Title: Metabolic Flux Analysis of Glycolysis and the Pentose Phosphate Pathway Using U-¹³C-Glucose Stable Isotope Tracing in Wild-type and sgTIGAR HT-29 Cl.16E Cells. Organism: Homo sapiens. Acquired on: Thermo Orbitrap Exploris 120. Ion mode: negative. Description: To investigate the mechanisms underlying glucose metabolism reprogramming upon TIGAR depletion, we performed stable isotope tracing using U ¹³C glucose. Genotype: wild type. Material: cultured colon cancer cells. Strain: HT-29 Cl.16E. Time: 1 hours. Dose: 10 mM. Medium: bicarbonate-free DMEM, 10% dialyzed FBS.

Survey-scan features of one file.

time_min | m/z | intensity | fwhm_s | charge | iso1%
1.60 | 587.8277 | 6.6e5 | 4 | - | -
1.60 | 502.8502 | 6.2e5 | 4 | - | -
1.60 | 562.0838 | 4.5e5 | 4 | - | -
1.60 | 136.8917 | 2.8e5 | 4 | - | -
1.60 | 842.7603 | 2.5e5 | 4 | - | -
1.60 | 88.0404 | 2.3e5 | 14 | - | -
1.60 | 120.0316 | 2.3e5 | 20 | - | -
1.60 | 201.0709 | 2.0e5 | 4 | - | -
1.60 | 615.3091 | 1.9e5 | 2 | - | -
1.60 | 722.2689 | 1.9e5 | 4 | 1 | 40
1.60 | 571.8538 | 9.2e5 | 4 | - | -
1.60 | 202.0788 | 8.6e5 | 4 | 1 | 19
1.60 | 134.8947 | 7.1e5 | 2 | - | -
1.60 | 203.0866 | 6.5e5 | 4 | - | -
1.60 | 917.9679 | 3.9e5 | 5 | 1 | 26
1.60 | 307.1511 | 2.5e5 | 3 | - | -
1.61 | 152.9114 | 1.7e6 | 3 | - | -
1.61 | 401.8986 | 1.5e6 | 4 | - | -
1.61 | 225.9266 | 1.2e6 | 4 | - | -
1.61 | 197.9064 | 8.4e5 | 4 | - | -
1.61 | 316.9211 | 8.2e5 | 4 | - | -
1.61 | 241.8990 | 6.9e5 | 3 | - | -
1.61 | 195.9060 | 5.8e5 | 4 | - | -
1.61 | 213.9165 | 4.2e5 | 4 | - | -
1.61 | 162.9137 | 3.4e5 | 2 | - | -
1.61 | 807.2465 | 3.2e5 | 4 | 1 | 40
1.61 | 1002.9452 | 2.9e5 | 4 | - | -
1.61 | 247.8985 | 2.5e5 | 4 | - | -
1.61 | 848.9642 | 1.9e5 | 5 | - | -
1.61 | 247.8923 | 1.7e6 | 4 | 1 | 7
1.61 | 115.9207 | 7.7e5 | 3 | - | -
1.61 | 106.9185 | 6.6e5 | 3 | - | -
1.61 | 901.9941 | 5.7e5 | 4 | 1 | 16
1.61 | 246.8951 | 5.4e5 | 4 | - | -
1.61 | 240.9021 | 4.2e5 | 3 | - | -
1.61 | 199.9017 | 4.1e5 | 4 | - | -
1.61 | 370.1466 | 2.7e5 | 4 | - | -
1.61 | 603.8017 | 2.1e5 | 4 | - | -
1.61 | 190.0370 | 2.0e5 | 3 | - | -
1.61 | 212.0751 | 1.9e5 | 22 | - | -
